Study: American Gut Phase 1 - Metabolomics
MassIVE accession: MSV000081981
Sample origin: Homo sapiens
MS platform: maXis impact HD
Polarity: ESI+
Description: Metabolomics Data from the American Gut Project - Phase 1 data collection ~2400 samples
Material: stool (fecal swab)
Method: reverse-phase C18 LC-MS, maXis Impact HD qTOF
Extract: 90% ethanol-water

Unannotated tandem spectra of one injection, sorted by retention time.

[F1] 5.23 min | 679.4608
(107.072 38), (186.023 34), (187.140 38), (193.112 34), (250.222 39), (305.248 35), (335.160 60), (357.145 50), (407.326 32), (679.460 1000)

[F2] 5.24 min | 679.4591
(335.167 53), (343.128 39), (371.161 22), (464.286 43), (568.597 24), (664.411 23), (676.208 28), (676.506 28), (677.912 26), (679.458 1000)

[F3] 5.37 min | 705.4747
(135.115 47), (215.180 53), (247.167 62), (339.266 63), (355.262 116), (356.263 56), (357.279 1000), (358.281 235), (373.272 134), (375.289 85)

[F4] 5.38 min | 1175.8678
(339.267 50), (357.279 1000), (358.282 243), (375.289 147), (376.291 36), (783.576 46), (785.594 387), (786.597 198), (787.598 38)

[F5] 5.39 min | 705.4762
(195.137 58), (337.257 82), (339.265 54), (355.263 207), (356.265 133), (357.279 1000), (358.281 316), (373.275 185), (374.273 98), (375.287 46)

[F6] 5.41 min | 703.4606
(225.161 87), (247.171 89), (337.251 118), (355.261 495), (356.266 135), (357.277 1000), (358.280 200), (373.273 514), (374.278 127), (375.292 106)

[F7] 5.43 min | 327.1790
(82.072 83), (107.083 76), (119.084 101), (131.085 73), (159.971 91), (171.012 83), (217.164 83), (252.004 76), (325.204 88), (327.179 1000)

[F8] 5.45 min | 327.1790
(82.074 103), (91.051 95), (131.084 142), (133.100 95), (140.998 89), (149.136 117), (171.008 142), (185.025 84), (187.226 86), (327.176 1000)

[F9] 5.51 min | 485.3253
(147.117 37), (155.146 40), (159.116 63), (161.135 44), (199.149 51), (227.204 59), (235.169 44), (419.167 46), (451.325 39), (485.326 1000)

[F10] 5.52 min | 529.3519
(173.136 54), (175.146 64), (215.146 77), (217.163 50), (261.151 71), (315.191 63), (375.219 76), (518.809 106), (526.274 62), (529.354 1000)

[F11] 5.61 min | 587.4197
(89.059 53), (133.085 53), (199.169 1000), (200.173 130), (569.392 172), (570.391 54), (587.420 119)

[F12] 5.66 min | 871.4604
(127.040 194), (189.166 226), (425.333 242), (471.345 339), (472.356 271), (579.371 439), (597.387 235), (868.560 239), (869.497 703), (871.467 1000)

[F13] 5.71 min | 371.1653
(105.067 67), (118.083 70), (167.074 85), (179.121 72), (211.093 72), (223.075 70), (229.196 72), (328.203 72), (329.224 93), (371.166 1000)

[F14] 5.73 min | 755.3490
(185.135 114), (281.245 185), (514.282 96), (575.289 108), (633.313 98), (663.440 88), (695.331 211), (696.328 151), (753.372 1000), (755.353 807)

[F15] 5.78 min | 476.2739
(313.268 201), (314.282 248), (353.275 148), (411.135 178), (415.223 295), (433.232 416), (434.238 198), (454.170 178), (473.355 158), (476.281 1000)

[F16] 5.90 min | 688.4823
(89.061 86), (133.089 71), (213.183 1000), (214.193 137), (297.239 66), (298.248 120), (375.257 89), (391.195 65), (685.495 145), (688.486 530)

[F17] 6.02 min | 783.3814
(165.090 165), (171.140 245), (603.312 188), (721.407 165), (723.370 290), (779.385 206), (779.509 248), (780.379 198), (781.394 778), (783.378 1000)

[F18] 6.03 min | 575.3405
(89.058 111), (144.082 48), (149.022 69), (177.108 31), (193.050 37), (243.155 37), (331.164 38), (573.358 99), (573.408 37), (575.343 1000)

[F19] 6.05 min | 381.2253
(133.102 100), (171.016 73), (199.039 73), (277.014 76), (321.210 296), (322.209 98), (341.214 88), (359.226 108), (377.393 90), (381.229 1000)

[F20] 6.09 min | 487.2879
(89.058 21), (121.063 17), (133.085 27), (155.097 17), (187.146 17), (199.166 25), (471.331 19), (484.345 22), (485.303 114), (487.288 1000)

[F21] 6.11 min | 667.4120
(89.059 664), (121.064 400), (133.085 1000), (166.089 401), (177.109 708), (227.200 415), (247.205 385), (291.230 519), (665.420 649), (667.411 563)

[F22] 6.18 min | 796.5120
(227.199 31), (228.203 34), (229.207 14), (595.331 27), (792.558 30), (793.482 16), (793.559 13), (796.512 1000)

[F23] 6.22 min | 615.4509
(89.059 44), (133.085 59), (227.200 1000), (228.203 152), (597.420 164), (598.425 57), (615.451 177)

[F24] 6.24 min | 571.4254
(89.059 34), (133.086 40), (227.200 1000), (228.204 152), (553.395 153), (554.399 49), (571.425 94)

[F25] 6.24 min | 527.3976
(133.085 33), (227.200 1000), (228.204 150), (509.369 177), (510.372 49), (527.397 57)

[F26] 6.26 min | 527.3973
(133.085 32), (227.200 1000), (228.204 150), (509.368 172), (510.373 53), (527.398 52)

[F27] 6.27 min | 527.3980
(133.085 36), (227.200 1000), (228.204 144), (509.368 181), (510.372 49), (527.398 58)

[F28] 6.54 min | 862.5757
(133.089 83), (157.089 65), (199.168 110), (227.201 1000), (228.203 157), (641.266 71), (859.480 88), (859.541 91), (860.470 82), (862.572 647)

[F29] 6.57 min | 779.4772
(89.060 24), (227.201 90), (228.204 70), (321.241 135), (322.238 20), (775.523 64), (776.480 29), (776.530 31), (777.498 110), (779.478 1000)

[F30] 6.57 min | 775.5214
(133.087 58), (205.106 54), (227.200 1000), (228.201 123), (321.240 314), (322.246 56), (457.367 35), (677.470 31), (775.531 196)

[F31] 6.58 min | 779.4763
(227.203 85), (228.205 67), (321.240 440), (322.244 77), (325.273 31), (775.520 69), (776.486 39), (776.534 45), (777.490 78), (779.477 1000)

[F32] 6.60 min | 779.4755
(133.083 42), (227.202 108), (228.202 57), (321.240 678), (322.242 137), (325.271 45), (775.523 102), (776.470 28), (777.508 54), (779.478 1000)

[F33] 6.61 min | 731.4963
(133.088 38), (177.110 37), (227.200 1000), (228.202 93), (728.523 50), (731.491 241)

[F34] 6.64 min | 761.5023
(89.061 28), (133.084 31), (177.112 20), (184.072 27), (227.199 58), (325.278 24), (326.277 34), (757.550 25), (758.554 28), (761.502 1000)

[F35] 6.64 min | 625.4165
(227.200 126), (455.988 32), (477.989 30), (540.009 66), (622.028 1000), (623.031 258)

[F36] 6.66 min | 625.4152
(227.200 236), (245.936 37), (269.934 32), (331.953 35), (393.972 42), (477.991 31), (540.006 79), (558.016 32), (622.030 1000), (623.032 326)

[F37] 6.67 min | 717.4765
(80.054 23), (177.106 27), (184.072 27), (227.198 86), (228.205 26), (326.280 28), (714.443 25), (714.524 26), (715.469 33), (717.477 1000)

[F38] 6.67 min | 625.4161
(227.199 138), (245.936 51), (247.933 36), (393.969 39), (455.988 31), (477.989 33), (540.004 63), (622.030 1000), (623.031 226)

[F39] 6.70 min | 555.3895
(133.085 40), (227.200 1000), (228.202 124), (255.231 128), (555.394 118)

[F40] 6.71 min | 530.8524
(89.059 71), (133.085 123), (166.089 58), (177.113 43), (255.231 1000), (256.234 260), (457.279 126), (458.283 61), (529.298 706), (530.847 70)

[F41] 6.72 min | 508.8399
(89.059 116), (133.085 124), (177.110 57), (211.203 47), (227.201 776), (228.202 84), (255.231 1000), (256.236 220), (500.328 70), (507.289 62)

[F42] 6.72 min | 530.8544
(89.059 102), (133.086 77), (210.115 58), (255.231 1000), (256.236 141), (457.281 46), (522.340 68), (522.844 53), (529.298 730), (530.858 76)

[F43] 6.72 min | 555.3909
(227.200 1000), (228.205 151), (255.231 158), (509.367 33), (555.392 129)

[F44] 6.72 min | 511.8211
(89.060 87), (95.086 40), (133.087 46), (177.112 94), (227.200 1000), (228.204 161), (255.231 806), (256.235 235), (465.342 46), (511.819 621)

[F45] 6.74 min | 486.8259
(89.058 86), (133.086 100), (177.111 52), (211.203 55), (255.231 1000), (256.235 158), (413.251 66), (478.321 42), (478.814 53), (485.274 190)

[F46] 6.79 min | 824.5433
(255.232 29), (256.236 26), (595.331 24), (820.588 33), (821.594 15), (824.544 1000)

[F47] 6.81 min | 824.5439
(255.231 34), (256.235 24), (257.237 14), (595.331 23), (820.591 26), (824.544 1000)

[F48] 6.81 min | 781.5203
(779.514 1000), (781.521 102)

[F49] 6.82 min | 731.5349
(89.059 48), (133.085 53), (255.231 1000), (256.235 176), (713.505 117), (714.507 38), (731.536 315)

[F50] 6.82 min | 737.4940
(735.488 1000), (737.494 102)

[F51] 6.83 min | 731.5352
(89.059 46), (133.085 69), (255.231 1000), (256.235 168), (713.506 65), (731.535 169)

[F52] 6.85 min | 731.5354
(89.060 54), (133.086 66), (255.232 1000), (256.235 203), (713.506 77), (731.536 196)

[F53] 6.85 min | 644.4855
(89.059 37), (133.085 42), (255.232 1000), (256.235 177), (625.453 131), (626.455 48), (642.479 475), (644.484 33)

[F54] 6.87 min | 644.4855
(89.059 42), (133.085 47), (255.232 1000), (256.235 188), (625.452 123), (626.454 39), (642.479 464), (644.484 38)

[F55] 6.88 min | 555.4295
(133.085 34), (255.231 1000), (256.235 179), (537.399 183), (538.401 51), (555.431 77)

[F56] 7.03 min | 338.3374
(81.067 286), (107.082 223), (123.114 259), (167.179 312), (187.093 232), (241.251 303), (268.309 348), (321.318 393), (336.298 455), (338.337 1000)

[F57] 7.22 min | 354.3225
(77.003 296), (83.086 158), (147.083 206), (221.152 151), (313.252 144), (313.292 419), (331.302 931), (332.306 299), (349.315 220), (354.322 1000)

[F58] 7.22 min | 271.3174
(100.084 1000), (172.081 1000), (203.105 926), (228.231 815), (229.233 852), (235.126 667), (254.130 667), (254.882 889)

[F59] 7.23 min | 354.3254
(95.017 172), (117.071 137), (147.088 201), (231.157 99), (279.760 99), (313.290 300), (331.304 1000), (332.301 247), (345.216 102), (354.324 544)

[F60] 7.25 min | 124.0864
(83.061 50), (124.087 1000)

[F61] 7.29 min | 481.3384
(87.043 49), (89.059 230), (131.066 56), (133.084 145), (177.113 150), (239.147 45), (283.177 50), (283.262 1000), (284.264 231), (479.329 237)

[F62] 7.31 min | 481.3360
(89.059 162), (133.085 194), (177.111 153), (221.135 38), (239.235 75), (283.262 1000), (284.265 288), (479.335 106)

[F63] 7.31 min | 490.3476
(85.101 39), (89.061 121), (133.084 103), (171.137 153), (177.110 51), (255.235 39), (283.263 1000), (284.265 256), (488.292 114), (488.791 75)

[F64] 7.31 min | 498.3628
(188.099 48), (239.237 87), (254.139 33), (283.264 1000), (284.266 182), (373.214 33), (377.210 38), (481.259 32)

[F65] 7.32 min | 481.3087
(89.059 138), (133.085 164), (177.112 108), (221.138 39), (239.236 33), (283.262 879), (284.266 195), (481.307 1000)

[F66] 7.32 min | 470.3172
(87.045 49), (89.060 125), (133.085 69), (177.108 48), (210.115 49), (239.230 56), (283.262 1000), (284.267 130), (351.206 56), (470.316 120)

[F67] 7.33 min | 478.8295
(83.086 39), (89.058 96), (133.085 138), (155.099 34), (177.111 60), (239.235 53), (283.263 1000), (284.264 136)

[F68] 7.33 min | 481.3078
(89.059 92), (133.085 122), (177.112 64), (221.138 26), (239.234 32), (283.263 533), (284.266 91), (285.269 20), (481.307 1000)

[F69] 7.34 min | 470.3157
(89.058 159), (95.085 50), (99.115 55), (133.084 126), (144.078 49), (166.086 49), (239.237 220), (283.263 1000), (284.265 273), (470.313 93)

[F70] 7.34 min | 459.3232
(87.043 39), (89.059 277), (133.085 198), (155.098 38), (177.112 194), (239.236 78), (283.263 1000), (284.266 197), (285.267 46), (457.350 76)

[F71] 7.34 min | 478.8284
(87.044 30), (89.059 105), (133.086 220), (177.111 52), (239.239 47), (283.262 1000), (284.266 156)

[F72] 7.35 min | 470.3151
(89.058 78), (133.084 102), (144.078 45), (177.111 37), (188.103 71), (239.236 162), (283.262 1000), (284.265 208), (285.268 42), (470.312 116)

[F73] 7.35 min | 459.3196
(89.059 155), (133.085 250), (155.099 33), (177.111 105), (239.235 48), (283.264 1000), (284.266 142)

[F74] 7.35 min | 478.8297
(89.060 181), (95.084 41), (133.085 96), (166.093 32), (177.110 68), (255.233 32), (283.262 1000), (284.265 202)

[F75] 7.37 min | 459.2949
(85.100 40), (89.058 124), (133.084 244), (155.099 42), (177.113 123), (221.137 46), (239.234 57), (283.263 1000), (284.267 206), (459.294 668)

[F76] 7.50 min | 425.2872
(89.059 65), (117.092 56), (149.021 63), (159.117 65), (230.134 60), (264.157 104), (283.242 81), (284.281 91), (358.966 79), (425.291 1000)

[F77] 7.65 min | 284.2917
(95.085 22), (97.064 24), (109.102 24), (133.085 29), (137.128 26), (228.218 27), (231.861 32), (242.286 27), (247.243 25), (284.295 1000)

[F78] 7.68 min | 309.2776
(84.079 82), (93.070 99), (97.100 99), (109.057 54), (121.104 105), (137.132 71), (270.256 78), (274.093 61), (284.288 58), (309.277 1000)

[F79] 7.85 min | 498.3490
(89.059 103), (124.078 36), (133.085 165), (177.111 116), (311.294 1000), (312.299 267), (425.289 34), (495.320 105), (495.823 64), (498.353 129)

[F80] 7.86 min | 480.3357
(89.058 206), (132.074 117), (133.083 161), (171.137 256), (227.200 288), (283.262 149), (311.295 1000), (312.293 168), (361.313 240), (477.307 114)

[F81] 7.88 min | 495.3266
(89.059 222), (133.085 194), (177.111 110), (221.136 50), (267.266 32), (311.294 1000), (312.297 207), (495.322 928)

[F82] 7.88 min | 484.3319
(85.099 37), (89.060 78), (95.083 45), (133.086 39), (166.089 69), (177.110 41), (267.267 94), (311.293 1000), (312.298 186), (313.297 30)

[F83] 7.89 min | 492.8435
(89.059 138), (117.089 41), (133.085 147), (177.113 80), (267.270 47), (297.275 31), (311.294 1000), (312.294 159)

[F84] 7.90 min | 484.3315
(89.059 113), (109.100 37), (133.084 45), (166.089 58), (177.112 37), (188.103 54), (267.268 83), (311.294 1000), (312.298 251), (313.303 42)

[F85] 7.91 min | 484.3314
(89.059 101), (123.113 30), (133.081 39), (166.090 39), (188.100 47), (267.268 57), (311.294 1000), (312.298 295), (313.299 45)

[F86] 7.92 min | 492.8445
(81.071 34), (89.060 153), (102.067 34), (133.085 141), (160.832 40), (175.095 33), (177.112 75), (221.138 85), (311.294 1000), (312.299 175)

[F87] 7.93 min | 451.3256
(87.044 43), (89.059 245), (133.085 297), (155.101 46), (177.109 135), (221.139 78), (265.162 39), (267.267 76), (311.293 1000), (312.296 321)

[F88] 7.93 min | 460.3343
(89.057 76), (111.115 76), (133.085 127), (177.111 115), (225.041 73), (267.264 62), (283.262 138), (311.293 1000), (312.296 171), (457.345 90)

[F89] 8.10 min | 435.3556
(98.983 1000), (116.996 156), (164.988 83), (197.009 55), (267.172 87), (268.090 57), (268.182 76), (281.078 55), (433.291 101), (435.359 53)

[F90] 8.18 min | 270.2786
(98.104 51), (127.144 72), (227.140 60), (270.276 1000)

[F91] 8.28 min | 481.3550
(125.019 370), (160.914 605), (162.861 407), (227.223 321), (311.296 1000), (312.300 296), (341.107 296), (464.267 370), (473.493 358), (479.370 346)

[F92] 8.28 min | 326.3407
(88.075 87), (225.104 92), (251.000 64), (282.275 56), (285.270 87), (285.297 48), (324.327 90), (326.345 1000)

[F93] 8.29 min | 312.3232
(81.068 73), (147.114 62), (166.158 48), (264.885 39), (268.300 41), (271.180 60), (275.202 50), (310.306 121), (312.326 1000)

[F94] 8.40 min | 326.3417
(87.005 111), (124.087 76), (203.148 136), (234.179 63), (234.832 85), (267.290 85), (284.295 453), (285.302 237), (324.329 184), (326.344 1000)

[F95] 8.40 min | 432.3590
(98.984 1000), (109.100 99), (145.100 102), (151.075 117), (152.083 130), (167.069 220), (191.105 196), (214.982 145), (430.058 133), (430.378 130)

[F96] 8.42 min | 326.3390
(187.107 64), (194.110 70), (214.215 57), (284.258 155), (284.293 913), (285.298 234), (308.298 59), (324.335 116), (326.341 1000)

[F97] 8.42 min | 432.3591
(98.983 1000), (116.992 72), (153.090 75), (163.108 68), (164.087 142), (165.094 91), (183.173 77), (191.104 214), (211.007 68), (228.999 107)

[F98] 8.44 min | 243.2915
(85.099 1000), (87.109 419)

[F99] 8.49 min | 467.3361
(163.147 58), (227.199 94), (323.276 132), (341.075 87), (361.245 69), (419.392 60), (431.703 60), (447.408 116), (464.392 61), (467.335 1000)

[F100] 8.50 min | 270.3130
(125.093 88), (226.250 59), (227.221 70), (241.886 61), (270.317 1000)

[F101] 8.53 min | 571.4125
(115.112 147), (117.090 78), (173.153 231), (185.132 190), (227.201 217), (231.195 109), (233.174 87), (568.560 83), (569.405 1000), (571.409 171)

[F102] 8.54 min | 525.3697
(81.030 830), (144.103 659), (155.973 756), (175.154 707), (199.138 683), (235.108 634), (284.816 610), (478.825 975), (504.960 756), (522.423 1000)

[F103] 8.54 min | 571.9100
(115.111 267), (116.116 85), (117.088 81), (124.006 78), (173.151 242), (185.132 93), (227.197 122), (243.179 105), (275.202 81), (569.405 1000)

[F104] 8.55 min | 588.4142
(87.042 52), (133.087 63), (184.175 54), (227.201 563), (228.202 251), (283.259 44), (455.992 48), (585.433 1000), (586.440 365), (588.406 96)

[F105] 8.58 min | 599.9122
(81.031 65), (87.044 112), (117.091 108), (225.184 85), (227.201 1000), (228.206 132), (255.236 97), (493.267 49), (597.423 96), (597.601 57)

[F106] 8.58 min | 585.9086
(89.061 73), (175.135 61), (177.111 72), (227.200 1000), (228.205 75), (255.229 54), (582.405 66), (582.903 77), (583.424 83), (585.911 90)

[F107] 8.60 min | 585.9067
(89.060 87), (117.094 88), (133.087 94), (227.202 1000), (228.204 157), (229.213 61), (403.294 51), (558.015 101), (583.426 71), (585.904 68)

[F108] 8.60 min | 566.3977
(177.106 68), (199.169 79), (227.200 1000), (228.215 88), (273.185 63), (282.279 113), (309.281 80), (310.322 124), (311.291 63), (312.294 75)

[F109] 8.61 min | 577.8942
(117.090 148), (133.085 67), (227.200 1000), (228.201 239), (229.203 96), (334.239 118), (339.325 963), (340.326 434), (341.346 66), (575.377 108)

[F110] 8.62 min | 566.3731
(117.042 48), (133.091 48), (227.201 809), (228.203 161), (255.235 72), (282.277 166), (310.305 69), (563.372 73), (563.884 58), (566.372 1000)

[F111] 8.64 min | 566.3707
(81.069 31), (89.062 54), (117.090 26), (199.170 41), (227.200 533), (228.203 89), (282.280 90), (310.311 43), (564.394 59), (566.373 1000)

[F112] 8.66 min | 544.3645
(89.059 128), (133.086 144), (199.168 68), (227.200 1000), (228.202 146), (255.231 88), (265.163 101), (487.348 51), (536.845 60), (541.879 192)

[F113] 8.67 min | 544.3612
(133.084 68), (227.199 786), (228.201 107), (255.232 59), (283.262 66), (348.283 53), (541.395 71), (541.546 53), (542.394 144), (544.360 1000)

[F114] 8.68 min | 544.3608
(117.089 65), (171.142 79), (227.201 526), (228.209 92), (514.854 63), (541.402 63), (541.438 77), (541.531 74), (542.369 76), (544.360 1000)

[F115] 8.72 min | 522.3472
(113.057 69), (167.050 67), (171.132 102), (183.176 77), (190.898 108), (227.201 654), (255.244 75), (421.762 65), (495.525 73), (522.347 1000)

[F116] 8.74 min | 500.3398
(87.043 185), (133.082 114), (153.126 98), (171.128 106), (177.111 130), (183.170 109), (227.200 1000), (228.203 261), (237.220 114), (500.336 514)

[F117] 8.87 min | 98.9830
(98.074 89), (98.983 1000)

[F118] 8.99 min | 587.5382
(110.027 472), (174.143 625), (255.233 722), (303.182 458), (543.402 555), (558.007 486), (566.519 569), (566.555 527), (585.385 792), (585.462 1000)
